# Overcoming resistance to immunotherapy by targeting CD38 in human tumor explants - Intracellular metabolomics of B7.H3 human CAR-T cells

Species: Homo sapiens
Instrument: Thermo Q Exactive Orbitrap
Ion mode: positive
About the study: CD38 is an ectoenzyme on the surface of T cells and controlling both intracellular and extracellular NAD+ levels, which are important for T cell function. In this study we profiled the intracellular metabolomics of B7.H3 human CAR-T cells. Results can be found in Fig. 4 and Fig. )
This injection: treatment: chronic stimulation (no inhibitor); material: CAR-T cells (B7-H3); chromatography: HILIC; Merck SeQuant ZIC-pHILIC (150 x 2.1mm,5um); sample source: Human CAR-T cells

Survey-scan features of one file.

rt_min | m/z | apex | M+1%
4.02 | 218.211 | 2.1e5 | -
4.02 | 179.082 | 2.0e5 | -
4.04 | 217.082 | 2.0e6 | -
4.04 | 72.044 | 7.6e5 | -
4.04 | 198.185 | 2.1e5 | -
4.06 | 180.075 | 1.8e6 | -
4.06 | 229.082 | 1.7e6 | -
4.06 | 112.112 | 6.1e5 | -
4.06 | 237.087 | 2.4e5 | -
4.06 | 312.119 | 2.1e5 | -
4.06 | 186.149 | 2.0e5 | -
4.08 | 335.106 | 9.7e5 | -
4.08 | 180.061 | 6.3e5 | -
4.08 | 301.041 | 6.0e5 | -
4.08 | 114.055 | 5.9e5 | -
4.08 | 154.050 | 4.9e5 | -
4.08 | 418.163 | 2.3e5 | -
4.10 | 84.044 | 5.5e5 | -
4.10 | 280.062 | 5.1e5 | -
4.10 | 471.127 | 4.5e5 | -
4.10 | 212.056 | 3.9e5 | -
4.10 | 286.057 | 3.0e5 | -
4.10 | 256.093 | 2.2e5 | -
4.10 | 171.040 | 2.2e5 | -
4.12 | 180.022 | 1.2e6 | -
4.12 | 306.042 | 3.1e5 | -
4.14 | 444.142 | 9.8e5 | 28
4.14 | 366.156 | 7.7e5 | -
4.14 | 254.064 | 7.6e5 | -
4.14 | 216.106 | 6.1e5 | -
4.14 | 419.147 | 3.2e5 | -
4.14 | 230.085 | 2.3e5 | -
4.14 | 356.082 | 2.1e5 | -
4.16 | 362.038 | 7.0e5 | -
4.16 | 253.111 | 5.8e5 | -
4.16 | 470.130 | 4.4e5 | -
4.16 | 285.064 | 3.7e5 | -
4.16 | 295.033 | 2.1e5 | -
4.18 | 140.107 | 9.3e5 | -
4.18 | 391.175 | 6.2e5 | -
4.18 | 241.082 | 5.5e5 | -
4.18 | 319.114 | 3.6e5 | -
4.18 | 191.082 | 2.8e5 | -
4.20 | 147.088 | 6.6e5 | -
4.20 | 117.066 | 6.3e5 | -
4.20 | 327.119 | 4.1e5 | -
4.20 | 195.124 | 2.5e5 | -
4.22 | 88.039 | 5.8e5 | -
4.22 | 555.202 | 3.8e5 | -
4.22 | 306.030 | 2.8e5 | -
4.24 | 102.055 | 1.5e6 | -
4.24 | 163.080 | 8.5e5 | -
4.24 | 180.060 | 7.7e5 | -
4.24 | 445.126 | 6.3e5 | -
4.24 | 275.087 | 5.8e5 | -
4.24 | 660.159 | 5.3e5 | -
4.24 | 259.081 | 5.2e5 | -
4.24 | 169.070 | 3.9e5 | -
4.24 | 652.173 | 3.3e5 | -
4.24 | 161.056 | 3.2e5 | -
4.24 | 443.146 | 2.8e5 | -
4.24 | 258.074 | 2.6e5 | -
4.24 | 212.090 | 2.3e5 | -
4.24 | 277.129 | 2.1e5 | -
4.25 | 283.064 | 1.7e6 | -
4.25 | 203.052 | 1.4e6 | -
4.25 | 490.121 | 1.4e6 | -
4.25 | 180.023 | 1.4e6 | -
4.25 | 471.113 | 1.2e6 | -
4.25 | 307.026 | 1.1e6 | -
4.25 | 301.075 | 9.4e5 | -
4.25 | 205.087 | 7.1e5 | -
4.25 | 391.102 | 6.3e5 | -
4.25 | 271.113 | 6.3e5 | -
4.25 | 550.088 | 4.4e5 | -
4.25 | 556.185 | 3.9e5 | -
4.25 | 163.060 | 2.7e5 | -
4.25 | 568.097 | 2.4e5 | -
4.25 | 394.132 | 2.2e5 | -
4.27 | 202.068 | 1.3e6 | -
4.27 | 548.201 | 9.9e5 | -
4.27 | 385.150 | 9.5e5 | -
4.27 | 489.124 | 6.9e5 | -
4.27 | 217.105 | 4.5e5 | -
4.27 | 351.109 | 4.4e5 | -
4.27 | 390.118 | 3.2e5 | -
4.27 | 103.039 | 2.6e5 | -
4.27 | 547.204 | 2.5e5 | -
4.27 | 495.076 | 2.5e5 | -
4.29 | 103.087 | 1.3e6 | -
4.29 | 126.103 | 1.2e6 | -
4.29 | 87.092 | 1.0e6 | -
4.29 | 183.094 | 5.7e5 | -
4.29 | 380.048 | 4.2e5 | -
4.29 | 659.162 | 3.3e5 | -
4.29 | 285.044 | 3.1e5 | -
4.29 | 258.064 | 2.6e5 | -
4.29 | 406.044 | 2.5e5 | -
4.29 | 258.097 | 2.3e5 | -
4.29 | 651.176 | 2.3e5 | -
4.31 | 180.153 | 1.2e6 | -
4.31 | 72.044 | 9.5e5 | -
4.31 | 164.056 | 6.1e5 | -
4.31 | 146.045 | 5.1e5 | -
4.31 | 473.112 | 4.9e5 | -
4.31 | 121.069 | 4.4e5 | -
4.31 | 224.094 | 4.3e5 | -
4.31 | 267.034 | 4.1e5 | -
4.31 | 249.023 | 2.2e5 | -
4.33 | 155.093 | 7.3e5 | -
4.33 | 206.103 | 7.2e5 | -
4.33 | 181.108 | 5.9e5 | -
4.33 | 169.108 | 5.1e5 | -
4.33 | 87.055 | 4.8e5 | -
4.33 | 183.088 | 4.7e5 | -
4.33 | 152.118 | 2.3e5 | -
4.33 | 181.072 | 2.2e5 | -
4.35 | 180.100 | 9.0e5 | -
4.35 | 180.103 | 7.9e5 | -
4.35 | 331.131 | 5.4e5 | -
4.35 | 327.130 | 4.6e5 | -
4.37 | 180.099 | 1.2e6 | -
4.37 | 168.066 | 1.2e6 | -
4.37 | 143.088 | 5.5e5 | -
4.37 | 127.039 | 4.1e5 | -
4.37 | 397.199 | 3.5e5 | -
4.37 | 148.982 | 2.3e5 | -
4.37 | 145.061 | 2.1e5 | -
4.37 | 198.185 | 2.0e5 | -
4.39 | 398.183 | 8.7e5 | 22
4.39 | 143.076 | 4.8e5 | -
4.39 | 161.082 | 2.8e5 | -
4.39 | 308.124 | 2.5e5 | -
4.39 | 321.081 | 2.5e5 | -
4.39 | 376.114 | 2.1e5 | -
4.41 | 137.082 | 1.4e6 | -
4.41 | 151.098 | 1.3e6 | -
4.41 | 187.072 | 1.0e6 | -
4.41 | 145.097 | 6.4e5 | -
4.41 | 144.113 | 5.4e5 | -
4.41 | 354.120 | 5.3e5 | -
4.41 | 139.098 | 5.2e5 | -
4.41 | 183.125 | 4.2e5 | -
4.41 | 89.071 | 3.8e5 | -
4.41 | 180.105 | 3.7e5 | -
4.41 | 217.119 | 3.7e5 | -
4.41 | 137.059 | 2.7e5 | -
4.41 | 397.186 | 2.5e5 | -
4.41 | 113.082 | 2.4e5 | -
4.41 | 159.076 | 2.2e5 | -
4.41 | 460.239 | 2.1e5 | -
4.43 | 107.060 | 1.1e6 | -
4.43 | 299.107 | 6.4e5 | -
4.43 | 336.110 | 5.0e5 | -
4.43 | 341.098 | 3.4e5 | -
4.43 | 237.087 | 2.4e5 | -
4.43 | 184.072 | 2.3e5 | -
4.43 | 203.220 | 2.2e5 | -
4.43 | 210.043 | 2.0e5 | -
4.45 | 144.079 | 7.4e5 | -
4.45 | 296.100 | 3.8e5 | -
4.47 | 195.088 | 2.8e5 | -
4.47 | 335.126 | 2.7e5 | -
4.49 | 168.113 | 6.5e5 | -
4.49 | 254.114 | 5.3e5 | -
4.49 | 192.123 | 5.1e5 | -
4.49 | 288.111 | 4.4e5 | -
4.49 | 211.131 | 3.8e5 | -
4.49 | 131.082 | 3.2e5 | -
4.49 | 247.115 | 2.8e5 | -
4.51 | 85.076 | 2.0e6 | -
4.51 | 230.066 | 1.3e6 | 12
4.51 | 202.071 | 6.0e5 | -
4.51 | 282.108 | 5.1e5 | -
4.51 | 339.130 | 4.0e5 | -
4.51 | 202.091 | 3.1e5 | -
4.51 | 198.124 | 2.8e5 | -
4.51 | 261.048 | 2.8e5 | -
4.51 | 326.135 | 2.7e5 | -
4.51 | 192.077 | 2.6e5 | -
4.51 | 115.050 | 2.1e5 | -
4.53 | 217.082 | 1.5e6 | -
4.53 | 210.144 | 9.9e5 | -
4.53 | 210.125 | 9.7e5 | -
4.53 | 106.086 | 9.4e5 | -
4.53 | 314.107 | 7.9e5 | -
4.53 | 180.113 | 6.9e5 | -
4.53 | 210.120 | 3.8e5 | -
4.53 | 313.111 | 2.6e5 | -
4.55 | 261.108 | 1.3e6 | 15
4.55 | 148.087 | 9.1e5 | -
4.55 | 236.130 | 7.2e5 | -
4.55 | 199.072 | 6.6e5 | -
4.55 | 210.147 | 4.4e5 | -
4.55 | 194.104 | 2.2e5 | -
4.55 | 167.045 | 2.2e5 | -
4.55 | 236.103 | 2.2e5 | -
4.55 | 281.113 | 2.1e5 | -
4.56 | 182.129 | 1.8e6 | -
4.56 | 115.087 | 8.3e5 | -
4.56 | 164.082 | 7.9e5 | -
4.56 | 129.104 | 3.9e5 | -
4.56 | 266.114 | 2.6e5 | -
4.58 | 468.135 | 7.3e5 | 31
4.58 | 85.028 | 2.7e5 | -
4.60 | 72.044 | 3.1e5 | -
4.60 | 193.061 | 2.1e5 | -
4.62 | 128.034 | 2.0e6 | -
4.62 | 118.082 | 8.6e5 | -
4.62 | 165.066 | 5.5e5 | -
4.62 | 233.163 | 4.7e5 | -
4.62 | 230.144 | 3.0e5 | -
4.62 | 400.244 | 2.9e5 | -
4.62 | 320.098 | 2.8e5 | -
4.62 | 226.069 | 2.6e5 | -
4.62 | 280.101 | 2.6e5 | -
4.62 | 257.150 | 2.3e5 | -
4.64 | 402.114 | 1.1e6 | 19
4.64 | 116.079 | 4.4e5 | -
4.64 | 243.050 | 4.3e5 | -
4.64 | 139.067 | 3.9e5 | -
4.64 | 115.063 | 3.9e5 | -
4.64 | 200.092 | 2.9e5 | -
4.64 | 408.114 | 2.3e5 | -
4.64 | 255.098 | 2.1e5 | -
4.66 | 353.117 | 1.8e6 | -
4.66 | 352.064 | 1.4e6 | 17
4.66 | 271.045 | 5.8e5 | -
4.66 | 599.086 | 4.2e5 | -
4.66 | 180.024 | 3.3e5 | -
4.66 | 420.150 | 2.5e5 | -
4.68 | 334.113 | 1.1e6 | 17
4.72 | 195.077 | 1.3e6 | -
4.72 | 292.063 | 3.4e5 | -
4.72 | 328.139 | 3.3e5 | -
4.72 | 162.113 | 2.9e5 | -
4.72 | 113.023 | 2.6e5 | -
4.72 | 304.084 | 2.2e5 | -
4.72 | 289.188 | 2.0e5 | -
4.74 | 216.106 | 9.2e5 | -
4.74 | 270.109 | 5.4e5 | -
4.74 | 193.084 | 5.1e5 | -
4.74 | 289.034 | 3.1e5 | -
4.74 | 289.077 | 2.7e5 | -
4.74 | 313.042 | 2.6e5 | -
4.74 | 177.066 | 2.0e5 | -
4.76 | 220.118 | 1.1e6 | -
4.76 | 300.069 | 8.9e5 | -
4.76 | 155.045 | 6.1e5 | -
4.76 | 256.129 | 3.7e5 | -
4.76 | 222.098 | 3.4e5 | -
4.76 | 295.140 | 3.2e5 | -
4.76 | 267.097 | 2.5e5 | -
4.78 | 245.113 | 1.7e6 | -
4.78 | 229.108 | 8.0e5 | -
4.78 | 192.087 | 7.6e5 | -
4.78 | 230.140 | 3.6e5 | -
4.78 | 168.150 | 3.4e5 | -
4.78 | 187.098 | 2.7e5 | -
4.78 | 312.119 | 2.5e5 | -
4.78 | 235.069 | 2.3e5 | -
4.78 | 257.114 | 2.1e5 | -
4.78 | 246.097 | 2.1e5 | -
4.80 | 278.114 | 2.0e6 | 14
4.80 | 229.082 | 1.3e6 | -
4.80 | 241.155 | 8.9e5 | -
4.80 | 176.104 | 5.2e5 | -
4.80 | 146.081 | 4.5e5 | -
4.80 | 229.155 | 3.9e5 | -
4.80 | 129.099 | 3.5e5 | -
4.80 | 203.055 | 2.0e5 | -
4.82 | 85.076 | 1.4e6 | -
4.82 | 305.077 | 1.0e6 | -
4.82 | 437.113 | 6.3e5 | -
4.82 | 306.081 | 5.3e5 | -
4.82 | 272.076 | 3.3e5 | -
4.82 | 333.019 | 2.3e5 | -
4.83 | 248.151 | 1.1e6 | -
4.83 | 463.159 | 1.0e6 | -
4.83 | 251.096 | 5.8e5 | -
4.83 | 118.065 | 5.5e5 | -
4.83 | 375.099 | 2.7e5 | -
4.85 | 174.107 | 4.9e5 | -
4.85 | 169.134 | 3.0e5 | -
4.87 | 172.107 | 4.0e5 | -
4.87 | 180.095 | 3.2e5 | -
4.89 | 152.108 | 1.7e6 | -
4.89 | 217.140 | 1.0e6 | -
4.89 | 114.073 | 1.0e6 | -
4.89 | 414.246 | 4.5e5 | -
4.89 | 246.135 | 4.2e5 | -
4.89 | 309.127 | 3.4e5 | -
4.91 | 85.076 | 1.5e6 | -
4.91 | 158.090 | 1.1e6 | -
4.91 | 140.079 | 1.0e6 | -
4.91 | 169.085 | 8.0e5 | -
4.91 | 103.054 | 5.1e5 | -
4.91 | 110.078 | 4.1e5 | -
4.91 | 231.124 | 4.0e5 | -
4.91 | 220.077 | 3.7e5 | -
4.91 | 271.130 | 3.1e5 | -
4.91 | 144.081 | 2.6e5 | -
4.91 | 257.150 | 2.3e5 | -
4.91 | 258.135 | 2.2e5 | -
4.93 | 199.116 | 7.1e5 | -
4.93 | 148.066 | 3.4e5 | -
4.93 | 328.114 | 2.0e5 | -
4.95 | 158.045 | 7.9e5 | -
4.95 | 286.187 | 4.5e5 | -
4.95 | 176.051 | 3.0e5 | -
4.95 | 347.078 | 2.6e5 | -
4.95 | 271.093 | 2.1e5 | -
4.97 | 113.071 | 1.6e6 | -
4.97 | 127.087 | 8.5e5 | -
4.97 | 128.082 | 7.9e5 | -
4.97 | 138.103 | 6.9e5 | -
4.97 | 153.077 | 5.5e5 | -
4.97 | 186.088 | 4.1e5 | -
4.97 | 242.077 | 3.3e5 | -
4.97 | 252.108 | 3.2e5 | -
4.97 | 127.098 | 3.1e5 | -
4.97 | 338.108 | 3.0e5 | -
4.97 | 262.130 | 2.9e5 | -
4.97 | 120.056 | 2.2e5 | -
4.97 | 261.146 | 2.2e5 | -
4.97 | 169.072 | 2.2e5 | -
4.99 | 208.108 | 3.4e5 | -
4.99 | 277.119 | 2.1e5 | -
5.03 | 193.109 | 1.3e6 | -
5.03 | 168.113 | 1.1e6 | -
5.03 | 127.050 | 9.6e5 | -
5.03 | 156.077 | 8.2e5 | -
5.03 | 205.109 | 7.9e5 | -
5.03 | 217.120 | 7.7e5 | -
5.03 | 145.097 | 7.1e5 | -
5.03 | 200.103 | 6.7e5 | -
5.03 | 251.124 | 6.5e5 | -
5.03 | 197.104 | 5.9e5 | -
5.03 | 301.103 | 5.9e5 | -
5.03 | 263.124 | 5.6e5 | -
5.03 | 256.093 | 5.5e5 | -
5.03 | 142.061 | 5.4e5 | -
5.03 | 183.088 | 5.2e5 | -
5.03 | 177.077 | 3.8e5 | -
5.03 | 244.119 | 3.7e5 | -
5.03 | 219.098 | 3.4e5 | -
5.03 | 238.130 | 3.4e5 | -
5.03 | 151.061 | 3.3e5 | -
5.03 | 284.124 | 2.8e5 | -
5.03 | 202.129 | 2.8e5 | -
5.03 | 265.104 | 2.6e5 | -
5.03 | 206.092 | 2.5e5 | -
5.03 | 207.088 | 2.4e5 | -
5.03 | 266.114 | 2.0e5 | -
5.05 | 242.114 | 1.5e6 | -
5.05 | 152.082 | 1.4e6 | -
5.05 | 167.093 | 1.1e6 | -
5.05 | 141.077 | 6.1e5 | -
5.05 | 150.067 | 3.4e5 | -
5.05 | 116.082 | 3.1e5 | -
5.05 | 287.124 | 2.6e5 | -
5.05 | 235.119 | 2.5e5 | -
5.05 | 144.077 | 2.5e5 | -
5.05 | 154.061 | 2.5e5 | -
5.05 | 255.098 | 2.4e5 | -
5.05 | 172.072 | 2.4e5 | -
5.05 | 113.035 | 2.4e5 | -
5.05 | 288.091 | 2.3e5 | -
5.07 | 174.057 | 4.9e5 | -
5.09 | 162.103 | 3.1e5 | -
5.09 | 121.076 | 2.9e5 | -
5.09 | 264.108 | 2.8e5 | -
5.09 | 257.094 | 2.4e5 | -
5.11 | 189.074 | 1.3e6 | -
5.11 | 158.064 | 6.3e5 | -
5.11 | 148.054 | 4.2e5 | -
5.13 | 158.110 | 3.2e5 | -
5.14 | 121.069 | 5.4e5 | -
5.14 | 273.119 | 5.0e5 | -
5.14 | 226.180 | 3.1e5 | -
5.14 | 206.066 | 3.1e5 | -
5.14 | 174.149 | 2.3e5 | -
5.16 | 136.087 | 1.9e6 | -
5.16 | 179.093 | 1.9e6 | -
5.16 | 123.067 | 1.7e6 | -
5.16 | 163.098 | 1.6e6 | -
5.16 | 175.098 | 1.5e6 | -
5.16 | 170.093 | 1.5e6 | -
5.16 | 194.104 | 1.4e6 | -
5.16 | 169.109 | 1.3e6 | -
5.16 | 181.109 | 1.3e6 | -
5.16 | 208.120 | 1.3e6 | -
5.16 | 155.093 | 1.3e6 | -
5.16 | 149.082 | 1.3e6 | -
5.16 | 126.103 | 1.2e6 | -
5.16 | 138.066 | 1.2e6 | -
5.16 | 202.109 | 1.1e6 | -
5.16 | 217.120 | 1.1e6 | -
5.16 | 111.092 | 1.0e6 | -
5.16 | 165.077 | 1.0e6 | -
